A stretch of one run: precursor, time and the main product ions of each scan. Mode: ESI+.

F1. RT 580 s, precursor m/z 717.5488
MZ <- c(717.5486, 306.2792, 365.1049, 307.2827, 577.5195, 282.2843, 313.2711, 575.4988, 133.0887, 308.2888, 578.5187, 314.2758, 365.0586, 670.9536, 496.3355)
intensity <- c(100, 32, 11, 7, 3, 2, 2, 2, 1, 1, 1, 1, 1, 1, 1)

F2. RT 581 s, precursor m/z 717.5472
MZ <- c(717.5489, 306.2788, 365.1066, 307.2856, 313.2676, 282.2805, 366.1092, 577.5167, 496.8269, 117.0896, 575.4901, 203.0528, 482.8182, 715.5267, 578.5189)
intensity <- c(100, 32, 8, 4, 2, 2, 2, 1, 1, 1, 1, 1, 1, 1, 1)

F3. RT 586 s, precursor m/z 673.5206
MZ <- c(673.5246, 365.1035, 671.4843, 670.4663, 366.1176, 203.0512)
intensity <- c(100, 12, 12, 3, 3, 3)

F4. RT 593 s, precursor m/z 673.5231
MZ <- c(673.5249, 365.1059, 117.0922, 671.4841, 447.2940)
intensity <- c(100, 8, 4, 3, 3)

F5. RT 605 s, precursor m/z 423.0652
MZ <- c(365.1056, 203.0531, 185.0420, 366.1100, 204.0569, 367.1126, 421.2300)
intensity <- c(100, 74, 30, 14, 4, 3, 3)

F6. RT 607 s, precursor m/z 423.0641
MZ <- c(365.1052, 203.0525, 185.0430, 366.1135, 204.0562, 367.1112, 221.0620)
intensity <- c(100, 62, 25, 12, 6, 3, 2)

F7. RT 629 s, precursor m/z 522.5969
MZ <- c(522.5968, 365.1049, 178.9934, 203.0526, 185.0414)
intensity <- c(100, 21, 8, 5, 3)

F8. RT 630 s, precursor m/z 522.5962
MZ <- c(522.5975, 365.1056, 178.9926, 203.0521, 185.0409, 381.3326, 366.1057, 118.9726)
intensity <- c(100, 22, 10, 7, 6, 3, 3, 2)

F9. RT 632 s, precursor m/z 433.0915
MZ <- c(365.1060, 203.0540, 366.1100, 185.0409, 204.0568)
intensity <- c(100, 36, 14, 13, 5)

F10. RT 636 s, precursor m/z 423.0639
MZ <- c(365.1049, 203.0532, 185.0416, 366.1108, 204.0561, 367.1112, 205.0599)
intensity <- c(100, 58, 31, 11, 6, 3, 2)

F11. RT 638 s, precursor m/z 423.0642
MZ <- c(365.1056, 203.0526, 185.0432, 366.1105, 204.0558, 367.1086, 421.2225, 221.0594)
intensity <- c(100, 60, 23, 11, 7, 3, 3, 2)

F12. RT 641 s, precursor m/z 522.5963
MZ <- c(522.5972, 365.1032, 178.9923, 203.0524, 381.3310, 270.3154, 366.1095, 185.0415)
intensity <- c(100, 13, 11, 4, 3, 3, 2, 2)

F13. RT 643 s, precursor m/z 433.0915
MZ <- c(365.1059, 203.0543, 185.0418, 366.1102, 80.9469, 365.0641)
intensity <- c(100, 57, 22, 12, 5, 4)

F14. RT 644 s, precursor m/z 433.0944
MZ <- c(365.1062, 203.0531, 185.0424, 366.1028, 221.0581)
intensity <- c(100, 52, 21, 13, 3)

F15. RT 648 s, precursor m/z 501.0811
MZ <- c(365.1064, 203.0536, 366.1112, 185.0434, 177.0539, 200.9783, 145.0294)
intensity <- c(100, 65, 10, 9, 6, 6, 4)

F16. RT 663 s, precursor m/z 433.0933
MZ <- c(365.1054, 203.0530, 185.0424, 366.1108, 204.0563, 367.1101, 186.0451, 365.0006)
intensity <- c(100, 46, 28, 18, 5, 3, 2, 2)

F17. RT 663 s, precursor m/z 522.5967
MZ <- c(522.5984, 365.1061, 178.9924, 203.0533, 381.3342, 185.0418, 366.1093, 367.1136)
intensity <- c(100, 19, 9, 9, 3, 2, 2, 2)

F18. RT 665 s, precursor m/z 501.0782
MZ <- c(365.1056, 203.0528, 366.1107, 185.0415, 135.0013, 158.9655, 202.9894)
intensity <- c(100, 51, 21, 15, 8, 5, 4)

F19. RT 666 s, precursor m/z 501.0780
MZ <- c(365.1067, 203.0530, 185.0423, 366.1093, 204.0588)
intensity <- c(100, 65, 23, 8, 6)

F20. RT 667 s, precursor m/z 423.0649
MZ <- c(365.1062, 203.0528, 185.0434, 366.1046, 421.2295, 216.9260, 204.0584)
intensity <- c(100, 63, 25, 11, 7, 5, 4)

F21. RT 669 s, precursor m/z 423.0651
MZ <- c(365.1067, 203.0532, 185.0430, 366.1170, 421.2371, 204.0598, 80.9495, 321.1427, 184.9824)
intensity <- c(100, 48, 18, 9, 8, 6, 6, 4, 3)

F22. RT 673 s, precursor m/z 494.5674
MZ <- c(494.5660, 365.1085, 366.1095, 492.5519, 258.9386, 203.0568, 185.0424)
intensity <- c(100, 24, 11, 8, 6, 6, 5)

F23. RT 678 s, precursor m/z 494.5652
MZ <- c(494.5654, 365.1056, 203.0509, 366.1078, 185.0418, 186.0448, 492.5540)
intensity <- c(100, 18, 8, 6, 6, 4, 4)

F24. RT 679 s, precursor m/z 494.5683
MZ <- c(494.5658, 365.1056, 185.0400, 366.0994, 187.0367)
intensity <- c(100, 19, 7, 6, 5)

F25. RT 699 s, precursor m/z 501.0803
MZ <- c(365.1054, 203.0518, 366.1088, 185.0447, 158.9622, 129.9860)
intensity <- c(100, 24, 12, 10, 5, 4)

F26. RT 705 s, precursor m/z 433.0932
MZ <- c(365.1054, 203.0529, 185.0418, 90.9770, 366.1070, 204.0557, 226.9533, 135.0025)
intensity <- c(100, 68, 34, 10, 8, 7, 5, 4)

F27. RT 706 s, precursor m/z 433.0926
MZ <- c(365.1046, 203.0528, 185.0422, 366.1089, 204.0567, 135.0019, 367.1129, 186.0470, 431.2641, 104.9933, 90.9765, 365.0314)
intensity <- c(100, 56, 23, 17, 7, 3, 3, 2, 2, 2, 2, 2)

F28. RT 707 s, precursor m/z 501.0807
MZ <- c(365.1058, 203.0521, 366.1094, 185.0419, 204.0555, 158.9633)
intensity <- c(100, 27, 19, 17, 5, 5)

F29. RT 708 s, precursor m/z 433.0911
MZ <- c(365.1059, 203.0531, 185.0425, 366.1090, 204.0570, 226.9536, 431.2681, 135.0028, 365.0259, 104.9931)
intensity <- c(100, 53, 25, 16, 4, 3, 3, 3, 2, 2)

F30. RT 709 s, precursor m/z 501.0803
MZ <- c(365.1056, 203.0529, 185.0421, 366.1117, 158.9629, 365.0254)
intensity <- c(100, 37, 10, 6, 4, 3)

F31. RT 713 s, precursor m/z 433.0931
MZ <- c(365.1053, 203.0538, 185.0432, 366.1089, 90.9764, 204.0586, 158.9628, 367.1096, 135.0041)
intensity <- c(100, 51, 17, 14, 7, 6, 6, 5, 3)

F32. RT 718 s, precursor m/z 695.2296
MZ <- c(695.2282, 365.0983, 554.3667, 409.2685, 496.8329, 583.3912, 438.2835, 505.3419, 692.4582, 467.8196, 496.3324, 641.4274, 670.4566, 679.4678, 612.9259, 642.4386)
intensity <- c(100, 11, 9, 9, 9, 8, 7, 6, 6, 6, 6, 6, 5, 5, 5, 5)

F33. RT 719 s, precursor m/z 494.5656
MZ <- c(494.5680, 365.1064, 203.0543, 492.5498, 366.1114, 158.9679)
intensity <- c(100, 14, 7, 6, 6, 5)

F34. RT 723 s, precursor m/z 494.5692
MZ <- c(494.5674, 365.1063, 203.0496, 185.0440, 366.1090, 492.5533, 367.1005, 90.9769, 187.0374, 280.9626, 154.9677)
intensity <- c(100, 22, 11, 8, 7, 6, 3, 3, 3, 3, 3)

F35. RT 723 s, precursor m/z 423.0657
MZ <- c(365.1062, 203.0540, 185.0420, 366.1102, 158.9648, 90.9774, 80.9480, 216.9212, 421.2413)
intensity <- c(100, 66, 23, 8, 7, 7, 5, 3, 3)

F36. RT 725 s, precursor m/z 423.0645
MZ <- c(365.1051, 203.0535, 185.0429, 366.1124, 158.9636, 90.9773, 216.9252, 204.0565, 226.9522, 221.0611)
intensity <- c(100, 65, 20, 11, 7, 7, 3, 3, 3, 2)

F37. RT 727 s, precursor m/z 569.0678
MZ <- c(365.1062, 158.9640, 226.9519, 90.9765, 203.0517, 387.0859, 366.1114, 225.0363, 165.0115, 135.0040, 104.9931, 185.0429, 455.0755, 477.0597, 207.0245, 388.0894, 566.6300)
intensity <- c(100, 55, 36, 28, 27, 18, 17, 13, 11, 9, 8, 7, 7, 5, 5, 5, 4)

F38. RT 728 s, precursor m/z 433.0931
MZ <- c(365.1060, 203.0528, 185.0421, 366.1120, 158.9638, 90.9767, 226.9516, 204.0570, 367.1126, 186.0448, 221.0624, 203.0164)
intensity <- c(100, 54, 18, 14, 9, 6, 4, 3, 3, 1, 1, 1)

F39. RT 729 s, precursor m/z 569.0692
MZ <- c(226.9523, 158.9644, 365.1055, 90.9762, 387.0887, 203.0545, 165.0124, 135.0030, 225.0352, 227.9565, 185.0422, 366.1107, 362.9264, 104.9926, 267.0461, 388.0931, 455.0763, 477.0618, 367.1127, 228.9552, 294.9407)
intensity <- c(100, 71, 47, 21, 14, 8, 7, 6, 5, 4, 4, 3, 3, 3, 3, 3, 2, 2, 2, 2, 1)

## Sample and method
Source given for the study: food metagenome
Acquired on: maXis
Preparation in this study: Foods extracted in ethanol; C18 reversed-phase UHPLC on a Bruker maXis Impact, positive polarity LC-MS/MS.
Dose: 1x dilution
Method: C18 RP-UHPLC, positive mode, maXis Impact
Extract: ethanol
Material: food
Project: FOOD Project - Plate 1
MassIVE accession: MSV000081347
